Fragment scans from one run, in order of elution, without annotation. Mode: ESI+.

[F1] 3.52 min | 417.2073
184.075:8  196.129:8  205.086:13  219.101:10  226.112:10  251.110:8  369.135:14  399.276:11  400.190:10  417.213:100

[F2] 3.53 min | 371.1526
167.071:100  178.078:30  181.052:29  187.078:52  192.068:27  233.100:36  239.073:28  266.092:37  281.120:27  341.133:94

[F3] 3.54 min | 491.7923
89.061:23  133.085:100  177.113:53  178.113:14  215.088:13  221.137:14  283.175:17  298.176:13  483.279:19  483.781:24

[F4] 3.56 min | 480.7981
87.044:14  89.058:46  133.086:100  175.099:12  177.113:83  198.141:12  221.134:12  283.177:18  327.204:14  441.269:12

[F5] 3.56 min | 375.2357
105.064:8  109.065:8  125.062:8  165.059:8  169.083:11  203.060:12  231.117:12  340.191:10  373.125:14  375.233:100

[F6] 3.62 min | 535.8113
89.060:41  133.087:42  177.112:100  221.136:31  265.164:20  283.171:14  353.217:13  527.295:24  527.808:19  535.808:41

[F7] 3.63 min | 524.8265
89.059:17  131.072:17  133.087:100  134.089:12  177.113:83  221.137:19  283.177:10  327.206:16  353.218:9  371.226:18

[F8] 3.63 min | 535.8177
89.060:30  133.085:100  166.091:14  177.114:57  188.104:15  221.138:25  283.186:14  524.828:19  527.308:19  535.810:30

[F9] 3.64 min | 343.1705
137.127:13  153.093:12  259.085:12  265.076:14  289.197:13  325.192:12  332.040:12  339.107:14  341.148:17  343.171:100

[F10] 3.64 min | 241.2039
99.983:14  124.116:15  127.113:13  128.992:15  141.145:17  195.039:10  225.109:10  241.206:100

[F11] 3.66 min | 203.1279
135.042:22  139.113:34  185.117:11  186.091:26  187.119:10  203.130:100

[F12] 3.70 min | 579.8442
89.059:35  133.086:100  177.114:76  178.116:37  221.144:34  283.174:32  375.198:20  568.855:21  571.337:22  579.841:29

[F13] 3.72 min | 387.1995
89.064:6  91.075:4  131.072:8  133.082:18  177.112:17  178.118:6  197.072:4  327.210:4  385.133:4  387.201:100

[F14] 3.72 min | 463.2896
99.044:10  119.086:8  123.081:8  166.059:10  251.134:9  307.150:9  343.203:10  444.190:8  461.257:13  463.287:100

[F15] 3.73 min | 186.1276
85.028:11  89.040:9  145.103:19  158.143:11  163.114:100  169.088:8  169.161:14  181.123:26  182.124:8  186.132:99

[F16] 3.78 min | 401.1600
177.112:42  217.086:24  218.093:31  296.093:27  336.104:40  345.192:24  351.129:26  383.151:100  399.203:23  401.163:67

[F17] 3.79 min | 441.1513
104.116:59  133.086:62  177.112:80  225.118:100  303.075:65  343.243:67  403.157:75  421.213:78  423.291:65  439.283:73

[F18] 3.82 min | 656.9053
89.061:29  117.091:20  133.086:100  175.096:32  177.112:69  181.049:17  188.104:19  221.135:15  243.114:18  353.210:19

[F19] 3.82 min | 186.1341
79.022:12  117.069:10  127.095:10  128.099:9  145.103:12  162.097:10  163.115:72  181.124:11  182.125:10  186.133:100

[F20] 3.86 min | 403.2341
95.047:5  97.062:5  183.136:7  207.063:5  227.132:10  331.208:26  333.212:5  345.225:5  387.177:6  403.236:100

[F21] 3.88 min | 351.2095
134.093:3  199.130:5  205.053:3  221.107:4  225.104:4  317.141:6  332.190:3  349.166:3  349.206:9  351.213:100

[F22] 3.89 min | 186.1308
107.055:5  117.075:8  125.056:7  145.097:5  163.116:100  164.114:5  181.129:36  181.950:4  182.124:7  186.132:67

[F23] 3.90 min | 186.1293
89.047:14  127.100:5  147.085:8  157.122:9  163.114:88  164.121:14  181.122:34  182.128:8  183.067:10  186.130:100

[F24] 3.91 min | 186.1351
95.017:9  127.094:10  145.085:5  145.105:12  163.115:100  164.115:29  181.126:23  181.962:9  182.125:11

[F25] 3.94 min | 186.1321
97.046:18  127.097:17  145.104:24  163.116:100  169.126:9  171.065:10  181.130:47  183.131:8  186.132:88

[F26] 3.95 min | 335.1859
167.038:9  167.105:7  172.130:7  180.040:7  214.911:8  232.124:7  299.141:7  309.107:7  332.233:8  335.186:100

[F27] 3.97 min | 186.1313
107.048:6  113.028:5  140.082:8  145.106:27  146.105:5  163.115:100  164.115:12  181.045:6  181.125:65  186.131:69

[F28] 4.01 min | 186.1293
89.040:4  116.971:5  127.089:4  145.103:13  163.117:100  164.121:26  167.144:5  181.124:21  182.132:12

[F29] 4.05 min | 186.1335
84.962:6  99.063:3  127.095:7  141.137:6  145.101:2  163.116:100  164.117:15  167.110:3  181.124:16  186.132:86

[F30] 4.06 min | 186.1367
75.026:6  107.055:8  127.095:17  143.085:3  145.100:9  163.116:100  164.116:11  167.107:7  181.125:16  182.124:7

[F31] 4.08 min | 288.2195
109.101:9  205.190:10  224.206:10  239.122:9  252.208:12  253.148:10  253.207:8  265.084:10  270.207:100  271.208:14

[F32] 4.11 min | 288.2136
181.156:18  220.932:12  231.124:13  242.118:9  252.195:12  253.199:16  270.212:100  271.161:18  271.212:36  288.211:9

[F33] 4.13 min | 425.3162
117.091:100  166.065:25  175.074:52  175.135:90  177.107:33  207.061:36  233.173:49  289.214:30  291.218:40  423.218:28

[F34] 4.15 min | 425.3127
117.090:70  175.137:94  176.135:18  183.105:17  233.178:43  254.115:22  267.168:20  364.179:18  423.250:22  425.315:100

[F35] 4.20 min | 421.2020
213.115:32  227.130:54  231.124:63  245.140:100  383.189:76  401.216:88  402.214:65  403.223:42  419.238:73  421.197:50

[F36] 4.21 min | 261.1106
114.087:14  136.919:16  212.924:12  225.150:11  227.123:20  261.107:100

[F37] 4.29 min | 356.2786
181.130:44  199.134:52  209.028:58  214.077:49  227.130:51  264.077:50  269.027:45  293.209:50  327.117:46  354.240:100

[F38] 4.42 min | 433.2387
133.084:13  153.089:7  189.113:12  227.130:63  245.140:100  246.142:16  397.224:18  398.243:6  415.232:41  416.239:11

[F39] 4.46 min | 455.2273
87.045:4  89.058:5  133.085:17  173.116:3  177.114:12  221.138:5  227.137:3  263.079:3  315.156:2  455.227:100

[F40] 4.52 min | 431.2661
89.060:100  132.040:23  175.070:30  177.122:35  189.118:23  201.115:24  208.059:28  250.099:29  292.096:32  397.220:24

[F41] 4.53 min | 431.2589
89.057:5  101.060:5  133.085:12  175.044:5  192.108:7  270.190:5  274.177:5  294.174:6  415.231:5  431.263:100

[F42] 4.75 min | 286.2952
240.233:100  241.236:11  286.294:25

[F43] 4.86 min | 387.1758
105.070:100  106.074:10  119.047:2  121.065:19  129.054:3  147.067:8  267.126:5  387.179:14

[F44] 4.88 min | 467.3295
101.061:100  102.063:28  117.089:13  159.101:20  183.100:14  211.171:13  277.212:13  351.208:15  355.176:12  465.240:20

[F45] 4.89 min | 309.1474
109.102:14  189.125:15  191.071:18  230.111:18  231.073:20  235.077:33  241.165:16  268.096:19  307.234:19  309.151:100

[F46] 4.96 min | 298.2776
93.068:22  163.116:19  209.121:18  233.226:17  260.239:22  261.224:19  279.232:100  280.233:20  280.265:86  298.279:32

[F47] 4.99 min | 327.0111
93.069:37  98.985:65  111.083:37  119.051:30  159.118:25  174.993:55  189.132:23  251.002:100  307.235:38  309.210:31

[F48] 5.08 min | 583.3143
127.076:12  189.165:11  227.130:17  293.212:13  395.204:18  407.210:17  409.223:12  581.296:11  581.333:22  583.307:100

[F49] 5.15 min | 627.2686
177.108:22  205.093:14  227.063:17  227.126:14  263.085:14  457.172:14  535.303:17  610.235:15  625.362:17  627.270:100

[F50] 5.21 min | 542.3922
101.059:100  133.087:26  175.137:38  177.108:26  521.326:31  525.307:26  525.361:37  526.366:27  539.319:24  542.389:66

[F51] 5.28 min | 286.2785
93.067:10  106.088:16  191.145:8  221.188:8  252.243:8  253.090:8  268.199:8  268.268:100  269.262:18  286.281:19

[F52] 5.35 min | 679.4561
177.057:4  273.186:4  278.227:4  311.129:6  415.234:7  423.215:4  493.247:4  603.416:4  676.385:5  679.461:100

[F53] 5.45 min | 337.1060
119.033:19  127.111:12  139.077:19  167.102:12  189.117:14  213.129:12  301.173:14  301.281:15  335.220:63  337.111:100

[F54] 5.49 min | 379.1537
184.076:8  207.107:10  226.101:15  249.143:12  251.157:10  275.035:8  275.170:11  294.243:8  377.221:22  379.152:100

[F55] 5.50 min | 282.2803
111.080:9  119.047:9  191.029:12  201.085:6  253.272:15  263.270:6  264.273:17  265.208:9  266.267:7  282.282:100

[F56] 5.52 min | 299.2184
95.086:4  97.993:3  123.119:3  211.157:4  252.268:15  264.268:5  265.272:4  282.280:82  283.284:8  299.220:100

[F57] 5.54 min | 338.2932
89.061:12  183.099:10  195.117:21  216.207:11  222.155:10  236.928:13  309.192:10  321.267:100  322.066:8  322.269:22

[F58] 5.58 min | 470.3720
89.061:14  127.146:8  133.086:12  177.115:17  259.234:9  327.204:8  453.342:100  454.336:8  455.339:7  470.368:89

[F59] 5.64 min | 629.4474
89.064:11  117.088:10  131.072:12  133.086:26  134.089:13  177.113:49  215.202:28  221.138:20  259.223:16  629.447:100

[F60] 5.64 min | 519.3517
89.062:2  184.074:52  185.079:3  205.195:2  263.165:2  277.097:2  279.193:2  483.332:1  517.315:2  519.347:100

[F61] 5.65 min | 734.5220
89.061:15  117.090:10  133.087:11  177.111:18  221.146:7  549.304:6  717.508:16  718.497:6  732.563:22  734.529:100

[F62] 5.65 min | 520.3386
157.123:10  177.110:3  184.075:100  185.077:7  205.130:3  276.127:3  283.169:4  337.274:6  419.237:3  502.319:4

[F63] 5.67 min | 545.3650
113.059:6  149.099:8  184.074:17  196.127:6  199.170:7  245.141:7  503.325:10  542.399:5  543.242:6  545.364:100

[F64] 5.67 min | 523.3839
157.125:40  175.137:13  177.149:12  184.073:100  186.076:15  189.116:11  215.166:18  520.342:14  521.302:17  521.349:26

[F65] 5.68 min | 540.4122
115.071:25  157.124:39  177.120:23  247.162:23  275.211:26  349.258:27  427.230:24  523.378:52  524.403:30  540.412:100

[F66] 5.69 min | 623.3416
287.955:16  331.953:19  351.955:15  393.972:17  415.969:20  477.987:33  540.007:40  558.012:17  621.323:15  623.339:100

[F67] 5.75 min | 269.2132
109.104:28  141.132:27  151.112:23  153.090:16  155.105:65  223.208:37  235.023:8  251.200:100  252.199:19  267.119:13

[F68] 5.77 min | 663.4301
107.066:6  151.106:6  175.139:6  209.156:5  251.140:5  345.165:6  394.220:5  625.384:6  660.495:6  663.430:100

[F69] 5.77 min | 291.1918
183.097:6  255.229:12  256.235:14  291.191:100

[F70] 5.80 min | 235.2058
91.054:14  95.082:5  133.091:12  175.064:9  199.099:14  217.192:24  235.202:100

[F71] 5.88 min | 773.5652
117.091:100  175.136:95  233.171:98  291.213:53  296.289:25  349.266:23  399.178:79  400.180:27  408.309:31  773.556:43

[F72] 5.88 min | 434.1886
81.070:18  225.157:23  243.169:21  269.176:20  297.238:25  331.216:29  349.226:33  393.166:24  411.181:100  412.179:39

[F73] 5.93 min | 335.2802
89.062:10  107.069:6  133.087:19  177.110:15  195.124:47  196.129:5  229.217:4  230.220:4  247.232:3  335.280:100

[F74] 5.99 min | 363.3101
97.103:18  99.116:17  133.084:49  134.090:13  151.111:14  177.113:15  195.121:73  257.250:12  332.738:12  363.315:100

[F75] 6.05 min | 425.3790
117.087:3  239.142:3  266.254:3  315.182:7  322.312:100  323.314:23  326.712:3  407.342:8  408.343:3  425.375:12

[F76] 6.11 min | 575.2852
133.087:2  149.024:6  193.050:3  194.054:2  239.085:2  265.103:3  363.247:2  455.341:6  573.301:2  575.283:100

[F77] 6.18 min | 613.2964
133.089:13  177.113:20  277.095:11  315.179:9  321.242:11  331.218:11  517.374:13  533.338:36  534.352:12  613.296:100

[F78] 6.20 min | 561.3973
83.086:6  146.089:6  205.126:6  213.113:7  215.131:6  307.283:5  359.186:5  375.209:5  417.341:6  561.396:100

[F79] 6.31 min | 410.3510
89.057:10  97.107:5  133.087:11  156.179:5  177.117:7  239.148:17  393.320:100  394.320:34  402.187:4  410.354:14

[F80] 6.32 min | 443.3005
117.092:21  133.085:10  147.085:12  175.133:15  233.174:11  311.155:11  323.226:12  402.249:9  433.321:9  443.301:100

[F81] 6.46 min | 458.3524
133.085:48  195.122:37  271.198:27  291.228:24  315.180:94  332.169:23  377.322:23  378.331:26  395.173:42  441.327:100

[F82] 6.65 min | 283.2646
111.118:100  126.098:56  142.134:83  246.232:51

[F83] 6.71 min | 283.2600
112.118:13  163.107:12  177.159:4  189.168:11  225.225:8  247.161:11  247.236:8  265.261:8  283.261:100

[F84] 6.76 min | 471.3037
89.058:7  177.108:6  195.122:24  198.135:7  285.277:9  311.292:7  391.343:100  392.340:15  453.334:6  469.329:6

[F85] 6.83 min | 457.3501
159.119:8  180.108:7  189.116:8  191.154:7  201.152:7  257.219:7  342.257:6  397.205:6  455.300:10  457.349:100

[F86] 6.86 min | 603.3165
102.068:6  177.111:9  221.138:5  283.262:10  309.281:5  437.240:6  483.359:10  523.419:16  601.418:12  603.315:100

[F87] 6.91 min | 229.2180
97.065:7  101.061:13  103.076:13  117.088:4  121.102:11  229.219:100

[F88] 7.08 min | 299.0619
225.038:14  226.141:11  239.236:14  248.021:17  266.994:16  267.113:14  269.001:15  283.047:18  285.030:19  299.059:100

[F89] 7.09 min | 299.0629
225.041:18  248.990:11  249.986:13  250.995:15  256.268:13  266.998:27  268.000:13  281.067:17  283.033:69  299.062:100

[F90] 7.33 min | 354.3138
111.120:21  113.073:22  118.080:22  127.100:25  177.135:18  314.310:24  331.305:100  332.310:26  338.325:17  352.183:19

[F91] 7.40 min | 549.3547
117.093:14  191.017:6  191.106:7  265.085:17  311.299:7  358.298:7  405.234:6  409.200:31  410.197:9  549.354:100

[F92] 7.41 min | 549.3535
185.113:14  265.080:40  266.091:4  283.266:15  311.295:15  312.292:4  409.198:35  410.205:10  509.368:5  549.353:100

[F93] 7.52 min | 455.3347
149.024:1  150.029:1  151.097:1  183.134:1  315.154:1  329.136:1  375.348:2  418.305:1  453.334:1  455.335:100

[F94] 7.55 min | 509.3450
101.062:4  133.083:10  197.075:7  291.114:5  361.334:4  449.362:5  451.353:5  493.414:32  495.409:4  509.346:100

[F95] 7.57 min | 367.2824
153.086:5  183.118:4  217.195:5  226.215:4  263.135:4  265.138:6  305.273:4  333.278:5  360.189:5  367.286:100

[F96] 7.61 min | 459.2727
85.101:2  110.112:3  149.027:2  315.150:3  316.162:5  333.131:5  441.356:4  456.280:6  457.292:65  459.272:100

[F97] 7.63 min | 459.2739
165.091:4  259.204:4  285.129:4  313.278:3  315.153:7  331.145:4  333.129:9  456.281:8  457.294:56  459.274:100

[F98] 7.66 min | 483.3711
97.105:7  101.058:8  165.121:5  171.103:13  195.134:6  221.221:7  227.127:11  273.226:7  481.359:20  483.375:100

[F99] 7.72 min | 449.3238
141.127:55  149.022:21  159.087:15  271.242:13  291.150:13  303.228:21  431.283:14  433.364:22  447.324:34  449.320:100

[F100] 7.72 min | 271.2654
98.099:100  119.084:58  143.105:87  181.154:94  233.231:55  251.239:89

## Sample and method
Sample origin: Homo sapiens
MS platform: maXis
Preparation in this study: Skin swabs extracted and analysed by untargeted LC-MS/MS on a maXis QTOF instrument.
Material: skin swab
Clinical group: healthy
Data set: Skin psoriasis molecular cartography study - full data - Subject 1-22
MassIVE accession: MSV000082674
